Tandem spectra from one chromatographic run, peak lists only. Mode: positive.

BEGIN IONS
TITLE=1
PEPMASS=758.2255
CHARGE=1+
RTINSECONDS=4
62.952 4
73.048 42
91.058 75
91.933 12
149.045 23
167.056 47
168.057 6
184.074 18
225.044 21
239.096 26
281.054 11
285.012 7
299.063 100
300.064 9
344.979 12
359.029 45
415.032 6
429.089 24
503.106 25
520.247 6
758.214 7
END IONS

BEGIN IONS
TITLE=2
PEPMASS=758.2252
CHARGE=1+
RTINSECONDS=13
73.048 52
89.992 6
91.058 74
91.932 25
119.952 6
149.046 25
167.056 57
197.027 7
225.044 37
239.095 25
262.256 6
281.053 13
285.009 8
299.063 100
344.977 13
355.070 21
359.030 47
429.090 11
503.109 30
536.057 7
591.222 7
758.227 11
END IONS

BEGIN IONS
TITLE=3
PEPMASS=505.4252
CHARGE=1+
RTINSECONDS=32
59.061 100
91.933 5
505.427 38
END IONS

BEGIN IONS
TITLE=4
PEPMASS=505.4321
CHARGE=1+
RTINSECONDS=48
59.061 100
91.931 13
102.128 4
END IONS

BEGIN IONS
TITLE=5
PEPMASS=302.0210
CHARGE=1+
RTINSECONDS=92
70.066 13
102.092 17
112.100 43
116.951 6
237.050 100
238.054 18
302.024 34
END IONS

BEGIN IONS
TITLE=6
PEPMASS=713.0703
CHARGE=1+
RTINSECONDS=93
71.038 20
88.064 17
90.061 4
177.044 83
179.041 100
181.038 22
232.044 9
283.051 36
285.048 77
287.045 41
336.055 14
338.051 45
340.048 50
391.053 9
393.051 12
446.058 5
END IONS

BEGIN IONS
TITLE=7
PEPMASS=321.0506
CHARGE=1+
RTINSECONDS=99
71.050 11
83.050 56
84.053 6
97.006 18
101.061 4
113.000 23
127.016 59
165.032 21
179.047 5
183.042 6
195.042 100
196.046 13
197.059 9
201.053 4
227.068 6
245.079 7
321.051 31
END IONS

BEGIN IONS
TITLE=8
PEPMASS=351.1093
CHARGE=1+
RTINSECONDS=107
59.061 100
115.033 33
141.012 11
END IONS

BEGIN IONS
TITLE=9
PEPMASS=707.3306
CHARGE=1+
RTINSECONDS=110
152.071 4
194.082 7
253.095 4
373.139 24
388.164 18
403.188 100
404.192 15
492.215 21
493.218 5
524.241 18
525.243 4
555.259 6
556.267 8
611.254 6
END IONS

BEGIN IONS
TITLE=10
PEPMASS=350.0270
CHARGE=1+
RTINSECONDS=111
59.061 38
141.012 35
146.060 8
168.996 13
182.027 7
210.022 100
211.026 7
END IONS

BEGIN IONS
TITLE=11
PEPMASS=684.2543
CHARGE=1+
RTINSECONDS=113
73.048 7
91.058 10
126.128 100
127.132 5
167.056 5
225.043 4
275.213 66
276.216 8
359.030 8
429.090 8
END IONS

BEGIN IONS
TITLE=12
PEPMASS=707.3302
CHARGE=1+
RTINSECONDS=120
59.061 32
91.928 11
91.934 8
194.082 4
373.141 16
388.164 15
403.187 100
404.191 18
492.219 13
524.238 17
555.261 9
556.266 6
611.251 5
END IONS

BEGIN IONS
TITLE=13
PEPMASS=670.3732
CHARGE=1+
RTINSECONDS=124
59.062 38
91.933 17
102.092 100
104.107 5
128.108 6
181.026 7
184.074 18
238.947 4
369.184 7
469.203 5
670.374 77
END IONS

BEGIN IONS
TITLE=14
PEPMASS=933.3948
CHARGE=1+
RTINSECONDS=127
437.195 8
438.198 5
487.164 4
517.175 22
518.178 21
519.190 100
520.193 14
END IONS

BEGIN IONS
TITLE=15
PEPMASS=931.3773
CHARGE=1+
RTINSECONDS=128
437.195 19
517.175 100
518.178 14
END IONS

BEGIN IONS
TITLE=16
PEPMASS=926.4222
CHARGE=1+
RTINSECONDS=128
83.050 22
107.086 5
113.001 4
119.086 46
127.016 5
135.081 13
165.032 6
181.027 12
189.032 5
195.042 49
313.121 8
369.183 8
415.213 18
439.130 28
495.193 100
496.196 14
END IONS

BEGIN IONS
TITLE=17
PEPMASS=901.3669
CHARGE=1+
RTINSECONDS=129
437.195 13
487.164 100
488.167 12
END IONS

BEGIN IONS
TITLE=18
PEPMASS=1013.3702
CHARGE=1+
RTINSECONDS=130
127.016 4
487.164 40
488.166 6
517.175 100
518.178 39
519.188 33
520.193 4
549.201 78
550.205 13
END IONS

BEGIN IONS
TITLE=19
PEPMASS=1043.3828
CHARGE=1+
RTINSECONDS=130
127.016 6
517.175 100
518.179 14
549.201 78
550.205 11
END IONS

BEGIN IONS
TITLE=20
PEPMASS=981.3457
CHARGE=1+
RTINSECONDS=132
487.164 51
488.167 8
517.175 100
518.178 19
519.190 5
END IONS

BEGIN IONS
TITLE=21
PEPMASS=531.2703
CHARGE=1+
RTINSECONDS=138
59.061 75
88.113 100
102.128 12
END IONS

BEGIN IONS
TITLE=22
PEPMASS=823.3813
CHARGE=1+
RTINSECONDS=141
91.931 7
96.878 5
157.100 5
180.133 5
278.911 5
338.705 5
409.175 33
437.195 100
438.199 20
490.198 5
628.953 6
END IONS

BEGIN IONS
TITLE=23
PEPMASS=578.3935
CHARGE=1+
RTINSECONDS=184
59.061 5
86.097 14
125.000 7
184.074 100
520.342 23
END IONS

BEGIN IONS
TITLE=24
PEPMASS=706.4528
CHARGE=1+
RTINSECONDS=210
59.061 6
203.107 19
259.170 100
260.173 13
END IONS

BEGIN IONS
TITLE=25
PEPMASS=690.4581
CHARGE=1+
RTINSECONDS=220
59.061 6
203.107 15
259.170 100
260.173 14
END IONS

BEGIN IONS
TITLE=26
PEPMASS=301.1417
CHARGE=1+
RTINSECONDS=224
65.918 2
91.930 9
93.058 3
102.092 4
106.066 10
133.086 2
164.921 2
195.878 2
261.087 2
282.280 2
301.143 100
END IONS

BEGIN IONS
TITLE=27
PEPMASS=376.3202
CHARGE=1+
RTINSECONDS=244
50.933 1
59.061 11
59.064 2
91.932 12
151.145 2
247.238 2
256.227 2
376.320 100
END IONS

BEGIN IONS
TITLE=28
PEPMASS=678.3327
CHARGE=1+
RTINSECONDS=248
57.071 16
83.050 26
141.070 4
147.117 25
175.016 4
227.047 4
239.047 9
337.024 54
338.028 4
393.087 27
469.119 12
525.182 44
526.186 7
581.245 71
582.248 15
637.307 100
638.311 25
END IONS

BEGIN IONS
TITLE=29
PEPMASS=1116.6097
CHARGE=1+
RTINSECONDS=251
91.933 6
308.296 11
339.291 77
340.293 12
462.301 24
480.310 100
481.313 15
END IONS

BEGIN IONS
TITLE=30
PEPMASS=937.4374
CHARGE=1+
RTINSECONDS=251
184.075 6
300.144 6
301.142 74
659.289 100
660.289 18
831.946 4
911.733 4
END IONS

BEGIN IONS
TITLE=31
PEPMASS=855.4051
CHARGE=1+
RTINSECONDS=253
91.933 18
120.081 4
184.074 5
189.032 6
218.155 100
219.158 23
323.139 6
401.211 5
441.201 30
487.161 22
621.260 4
855.408 51
END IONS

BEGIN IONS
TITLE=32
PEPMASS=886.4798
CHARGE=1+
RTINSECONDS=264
184.074 10
218.155 100
219.158 9
669.333 11
691.316 6
END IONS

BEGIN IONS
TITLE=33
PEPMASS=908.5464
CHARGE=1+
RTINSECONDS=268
91.932 15
203.108 17
259.170 100
END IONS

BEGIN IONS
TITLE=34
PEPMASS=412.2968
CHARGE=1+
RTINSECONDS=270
59.061 7
376.320 100
377.323 21
412.297 25
END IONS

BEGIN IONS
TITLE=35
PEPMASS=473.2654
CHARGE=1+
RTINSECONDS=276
59.061 100
88.113 28
91.933 28
151.125 7
END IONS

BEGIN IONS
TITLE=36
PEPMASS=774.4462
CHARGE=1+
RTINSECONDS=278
73.077 4
74.097 100
83.050 6
189.032 16
241.063 6
245.094 9
401.210 15
701.361 15
774.450 5
END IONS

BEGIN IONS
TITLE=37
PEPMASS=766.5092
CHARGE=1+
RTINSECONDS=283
59.061 12
91.932 7
133.065 59
177.091 100
178.095 11
766.510 19
END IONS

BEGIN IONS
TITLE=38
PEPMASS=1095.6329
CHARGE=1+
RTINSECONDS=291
184.074 8
427.304 100
428.308 14
691.316 44
692.319 13
END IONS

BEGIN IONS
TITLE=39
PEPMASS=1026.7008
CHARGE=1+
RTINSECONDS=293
88.076 5
184.075 12
358.369 100
359.217 4
359.372 16
691.318 12
692.320 6
END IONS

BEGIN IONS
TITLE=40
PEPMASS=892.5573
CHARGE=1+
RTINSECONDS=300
86.097 4
91.931 13
104.108 13
163.040 60
184.074 10
188.084 5
203.107 25
219.102 100
219.175 5
220.105 10
259.170 92
260.173 10
892.552 5
END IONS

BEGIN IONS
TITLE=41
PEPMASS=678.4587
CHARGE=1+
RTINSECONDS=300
59.061 34
102.128 4
133.065 54
177.091 100
178.095 7
184.074 11
678.463 20
END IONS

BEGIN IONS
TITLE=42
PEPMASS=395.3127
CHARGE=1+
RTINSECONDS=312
59.061 100
82.946 16
357.239 8
END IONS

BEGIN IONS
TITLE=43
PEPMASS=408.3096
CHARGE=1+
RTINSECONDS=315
81.019 100
89.061 6
94.027 42
95.035 5
108.043 9
122.058 6
136.074 10
150.090 13
164.105 14
178.121 15
192.137 9
206.152 12
220.168 5
221.176 44
222.181 5
236.163 22
248.163 6
250.179 92
251.182 13
266.173 27
362.303 8
406.293 9
END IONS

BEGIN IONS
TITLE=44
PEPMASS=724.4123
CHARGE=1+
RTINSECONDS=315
80.949 35
82.946 8
88.113 100
357.239 24
358.242 6
393.216 17
394.219 5
395.213 5
END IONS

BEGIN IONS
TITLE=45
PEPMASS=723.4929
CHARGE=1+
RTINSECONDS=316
80.949 38
88.113 100
357.239 24
393.216 21
END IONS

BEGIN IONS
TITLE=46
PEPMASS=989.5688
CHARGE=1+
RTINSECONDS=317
184.074 15
353.267 9
659.289 100
660.293 25
914.512 12
915.517 8
END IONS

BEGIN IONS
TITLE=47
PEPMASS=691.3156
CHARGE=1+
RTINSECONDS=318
59.061 1
76.921 1
76.925 1
91.932 7
110.846 1
181.027 1
184.074 5
249.832 1
296.016 1
691.313 100
END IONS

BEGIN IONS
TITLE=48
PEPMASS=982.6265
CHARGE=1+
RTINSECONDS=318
163.039 5
184.074 12
203.107 22
219.103 8
259.170 100
260.173 11
END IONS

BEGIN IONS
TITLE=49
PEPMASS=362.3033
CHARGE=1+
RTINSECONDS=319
73.029 3
82.955 2
90.977 4
91.931 27
129.019 12
171.123 3
190.095 3
209.815 3
247.771 3
357.709 4
362.304 100
END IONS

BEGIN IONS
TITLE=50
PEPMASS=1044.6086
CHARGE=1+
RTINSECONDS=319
81.019 28
86.097 29
91.930 6
94.027 13
125.000 13
178.122 6
184.074 100
206.153 6
221.176 32
222.182 6
236.162 14
250.179 62
266.173 23
362.304 10
406.294 10
408.309 19
637.303 8
659.290 27
713.512 33
714.516 16
1008.518 6
1044.605 12
END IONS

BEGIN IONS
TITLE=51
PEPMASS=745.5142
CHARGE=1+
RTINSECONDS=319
59.061 19
295.196 17
313.206 100
314.210 13
331.217 49
369.234 9
387.243 11
415.238 52
607.463 4
625.471 8
699.506 7
END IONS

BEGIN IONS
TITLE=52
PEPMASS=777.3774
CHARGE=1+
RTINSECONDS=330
59.061 61
88.113 100
89.116 11
END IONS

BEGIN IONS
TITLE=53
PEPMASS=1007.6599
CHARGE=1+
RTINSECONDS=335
86.097 29
91.933 7
125.000 13
184.074 100
END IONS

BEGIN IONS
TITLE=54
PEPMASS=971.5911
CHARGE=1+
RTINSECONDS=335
86.097 9
91.931 5
107.957 4
108.068 2
125.001 3
184.074 36
185.078 2
301.180 4
369.205 6
385.201 1
443.243 4
529.277 7
693.402 7
715.526 1
719.416 5
971.589 100
END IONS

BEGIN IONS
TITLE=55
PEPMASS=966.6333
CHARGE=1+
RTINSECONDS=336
184.074 6
188.084 4
203.107 21
259.170 100
260.173 11
END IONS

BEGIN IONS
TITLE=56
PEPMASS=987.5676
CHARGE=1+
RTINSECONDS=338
86.097 20
91.932 23
125.000 5
184.074 87
913.508 19
914.512 5
987.567 100
END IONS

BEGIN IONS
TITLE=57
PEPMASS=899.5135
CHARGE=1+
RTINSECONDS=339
86.097 12
88.113 5
91.930 19
125.001 5
184.074 100
899.511 51
END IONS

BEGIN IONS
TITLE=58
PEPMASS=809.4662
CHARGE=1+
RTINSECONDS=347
59.061 100
91.931 36
113.097 5
122.937 4
184.074 24
441.050 5
581.742 6
592.655 5
653.272 5
809.458 22
END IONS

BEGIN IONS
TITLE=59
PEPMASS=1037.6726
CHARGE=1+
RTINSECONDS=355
86.097 20
91.931 4
125.000 17
184.074 100
259.170 21
471.834 4
543.859 5
714.756 5
743.662 4
893.891 4
933.578 16
END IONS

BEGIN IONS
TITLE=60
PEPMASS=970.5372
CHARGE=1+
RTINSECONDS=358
86.097 24
91.933 6
125.000 8
184.074 100
185.078 7
970.541 16
END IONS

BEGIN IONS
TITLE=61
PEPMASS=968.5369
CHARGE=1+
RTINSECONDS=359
86.097 23
91.933 9
125.000 10
184.074 100
895.498 6
968.535 16
END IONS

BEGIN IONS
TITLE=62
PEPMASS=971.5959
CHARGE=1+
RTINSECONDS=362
86.097 28
91.929 5
125.000 11
184.074 100
185.078 8
219.174 16
857.443 13
858.453 17
859.471 11
869.526 15
870.517 9
896.510 13
897.515 97
898.521 45
915.521 10
953.572 7
971.582 21
END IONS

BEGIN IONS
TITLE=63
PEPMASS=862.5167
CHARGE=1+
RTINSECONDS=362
60.082 4
86.097 24
125.000 12
184.074 100
862.519 13
END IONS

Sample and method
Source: Homo sapiens
Instrument: Q-Exactive
Preparation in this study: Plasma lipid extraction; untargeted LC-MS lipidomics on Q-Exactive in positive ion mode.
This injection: material: plasma; clinical group: early-stage lung cancer; method: positive mode LC-MS, Q-Exactive
Project: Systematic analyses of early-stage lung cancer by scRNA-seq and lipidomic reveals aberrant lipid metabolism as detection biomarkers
